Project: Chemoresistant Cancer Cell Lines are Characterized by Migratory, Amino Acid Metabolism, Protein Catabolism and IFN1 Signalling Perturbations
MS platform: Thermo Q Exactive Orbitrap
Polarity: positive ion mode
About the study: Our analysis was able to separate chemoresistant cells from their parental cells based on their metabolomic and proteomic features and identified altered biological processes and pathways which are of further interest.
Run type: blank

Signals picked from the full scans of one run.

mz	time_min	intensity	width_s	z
150.112	1.00	6.7e5	22	-
227.187	1.00	5.5e5	9	-
592.645	1.00	4.2e5	10	-
128.071	1.00	3.9e5	32	-
235.952	1.02	3.9e5	7	-
233.953	1.02	3.4e5	8	-
336.180	1.03	3.7e5	9	-
133.105	1.03	3.7e5	5	-
698.544	1.05	3.6e5	11	-
232.191	1.06	4.5e5	7	-
113.071	1.08	3.7e5	10	-
596.642	1.10	3.4e5	8	-
156.077	1.13	4.8e5	21	-
120.065	1.13	4.2e5	6	-
233.869	1.14	3.3e5	4	-
146.964	1.16	7.0e5	28	-
92.058	1.16	3.6e5	85	-
333.811	1.20	6.2e5	19	-
249.185	1.23	5.9e5	54	-
106.086	1.23	4.5e5	46	-
227.187	1.25	6.2e5	5	-
331.813	1.25	3.6e5	16	-
686.569	1.25	3.2e5	8	-
702.495	1.26	4.6e5	7	-
86.096	1.26	3.2e5	14	-
215.035	1.28	4.5e5	24	-
241.155	1.29	3.2e5	7	-
156.077	1.31	4.4e5	9	-
105.957	1.31	2.7e5	5	-
351.751	1.32	7.1e5	9	-
329.845	1.32	5.0e5	52	-
419.057	1.32	4.9e5	12	-
120.065	1.32	4.0e5	10	-
209.165	1.34	6.7e5	25	-
233.939	1.37	7.5e5	14	-
332.122	1.37	5.6e5	30	-
145.026	1.38	8.2e5	25	-
233.924	1.40	7.0e5	7	-
144.957	1.40	6.1e5	15	-
224.128	1.40	4.8e5	17	-
235.922	1.41	9.8e5	5	-
698.540	1.41	4.0e5	9	-
133.105	1.41	3.9e5	15	-
103.961	1.41	3.2e5	6	-
232.191	1.43	4.7e5	25	-
351.751	1.44	4.9e5	6	-
702.496	1.44	4.7e5	5	-
217.107	1.46	3.8e5	10	-
147.029	1.47	4.3e5	11	-
113.071	1.47	3.1e5	7	-
156.077	1.49	4.4e5	11	-
146.963	1.50	7.8e5	5	-
144.927	1.52	5.3e5	13	-
287.815	1.52	5.0e5	92	-
592.648	1.52	4.1e5	15	-
241.154	1.53	3.8e5	11	-
678.577	1.53	3.7e5	6	-
103.950	1.53	3.0e5	8	-
146.960	1.55	7.8e5	12	-
227.677	1.55	5.4e5	11	-
212.106	1.55	5.3e5	57	-
171.149	1.57	5.4e5	108	-
146.935	1.57	4.8e5	24	-
424.741	1.58	4.7e5	12	-
147.004	1.58	3.9e5	14	-
239.127	1.58	3.4e5	12	-
142.086	1.60	4.7e5	18	-
421.055	1.60	3.4e5	10	-
682.520	1.63	4.2e5	12	-
120.065	1.63	3.0e5	15	-
277.229	1.64	4.2e5	17	-
100.112	1.66	5.0e5	72	-
594.644	1.66	4.8e5	16	-
698.544	1.66	3.3e5	7	-
114.091	1.66	3.2e5	11	-
103.961	1.66	2.9e5	15	-
256.059	1.66	2.4e5	5	-
232.191	1.69	3.8e5	22	-
95.060	1.72	3.2e5	8	-
513.675	1.73	3.2e5	8	-
86.096	1.75	2.8e5	11	-
193.095	1.76	4.7e5	14	-
678.578	1.76	3.5e5	6	-
376.748	1.78	5.9e5	47	-
146.957	1.78	4.8e5	9	-
133.960	1.78	3.5e5	9	-
103.950	1.78	3.1e5	8	-
209.165	1.79	4.7e5	9	-
158.154	1.79	4.4e5	16	-
336.180	1.79	3.9e5	13	-
501.715	1.82	6.7e5	28	-
335.809	1.82	4.3e5	10	-
388.254	1.82	4.1e5	8	-
686.570	1.82	3.8e5	7	-
146.081	1.82	3.7e5	9	-
147.003	1.84	8.8e5	8	-
233.939	1.84	6.8e5	26	-
224.128	1.84	5.5e5	46	-
114.091	1.84	3.6e5	16	-
146.996	1.87	9.9e5	34	-
507.710	1.87	5.9e5	52	-
771.506	1.87	3.7e5	8	-
144.957	1.88	6.6e5	11	-
178.086	1.88	3.7e5	5	-
331.254	1.90	8.5e5	57	-
194.118	1.90	5.2e5	46	-
351.752	1.91	7.5e5	17	-
511.677	1.91	4.4e5	8	-
594.644	1.91	4.2e5	8	-
194.894	1.91	3.3e5	9	-
244.789	1.93	4.4e5	8	-
682.518	1.93	4.0e5	7	-
95.060	1.93	2.9e5	14	-
144.927	1.95	5.1e5	22	-
326.823	1.98	5.4e5	14	-
106.086	1.99	4.3e5	4	-
113.071	1.99	3.5e5	13	-
145.994	1.99	3.5e5	9	-
145.026	2.01	1.1e6	43	-
256.059	2.01	3.0e5	8	-
193.095	2.02	4.1e5	16	-
144.939	2.04	9.8e5	38	-
498.401	2.04	5.0e5	6	-
128.071	2.05	5.2e5	36	-
702.495	2.05	3.8e5	7	-
250.118	2.07	3.7e5	14	-
333.811	2.08	7.2e5	5	-
331.724	2.08	5.5e5	89	-
244.790	2.08	3.8e5	8	-
289.097	2.11	5.1e5	13	-
130.086	2.11	3.4e5	23	-
136.075	2.14	2.9e5	7	-
235.922	2.17	9.9e5	6	-
103.961	2.17	2.8e5	9	-
150.112	2.19	8.5e5	28	-
233.924	2.19	7.5e5	15	-
333.811	2.19	7.5e5	9	-
324.806	2.19	6.3e5	30	-
145.030	2.22	1.0e6	16	-
235.888	2.23	5.8e5	9	-
142.086	2.23	3.9e5	17	-
95.060	2.23	3.9e5	10	-
277.229	2.23	3.3e5	7	-
422.744	2.25	4.5e5	14	-
114.092	2.25	4.5e5	12	-
88.076	2.25	3.0e5	9	-
241.155	2.26	3.7e5	7	-
239.128	2.29	4.2e5	13	-
326.823	2.31	5.1e5	6	-
194.894	2.31	3.8e5	15	-
106.957	2.31	2.9e5	11	-
256.059	2.33	4.8e5	25	-
424.741	2.33	4.1e5	5	-
244.790	2.33	3.7e5	18	-
146.961	2.34	1.1e6	13	-
233.947	2.34	5.0e5	7	-
233.924	2.36	8.1e5	17	-
498.400	2.37	4.7e5	13	-
144.927	2.39	4.5e5	14	-
172.116	2.39	4.1e5	5	-
114.091	2.40	5.2e5	130	-
340.739	2.40	4.9e5	18	-
133.105	2.40	4.2e5	9	-
227.187	2.42	5.7e5	14	-
92.059	2.43	3.3e5	28	-
239.127	2.45	3.5e5	6	-
128.071	2.46	6.3e5	51	-
113.071	2.46	3.3e5	16	-
233.953	2.48	4.4e5	10	-
235.888	2.49	7.3e5	12	-
594.644	2.49	4.9e5	10	-
682.520	2.49	4.6e5	34	-
686.569	2.51	4.7e5	25	-
146.935	2.51	4.6e5	18	-
232.191	2.52	4.5e5	49	-
277.229	2.52	4.2e5	11	-
103.951	2.52	4.1e5	17	-
145.027	2.54	1.2e6	15	-
326.829	2.54	5.6e5	16	-
289.097	2.54	5.0e5	11	-
178.086	2.54	3.9e5	25	-
147.076	2.55	6.6e5	76	-
193.095	2.55	4.5e5	48	-
250.051	2.55	3.2e5	6	-
90.091	2.57	3.3e5	6	-
702.495	2.58	4.6e5	11	-
422.744	2.58	3.9e5	12	-
335.808	2.58	3.9e5	7	-
459.687	2.60	3.4e5	17	-
332.122	2.63	6.9e5	17	-
212.106	2.63	4.8e5	20	-
250.118	2.63	4.5e5	27	-
129.958	2.63	2.5e5	11	-
329.845	2.64	5.9e5	31	-
326.823	2.64	5.2e5	7	-
194.118	2.64	4.9e5	34	-
146.964	2.66	4.9e5	9	-
465.681	2.70	3.4e5	7	-
336.180	2.72	4.0e5	8	-
172.116	2.74	5.9e5	19	-
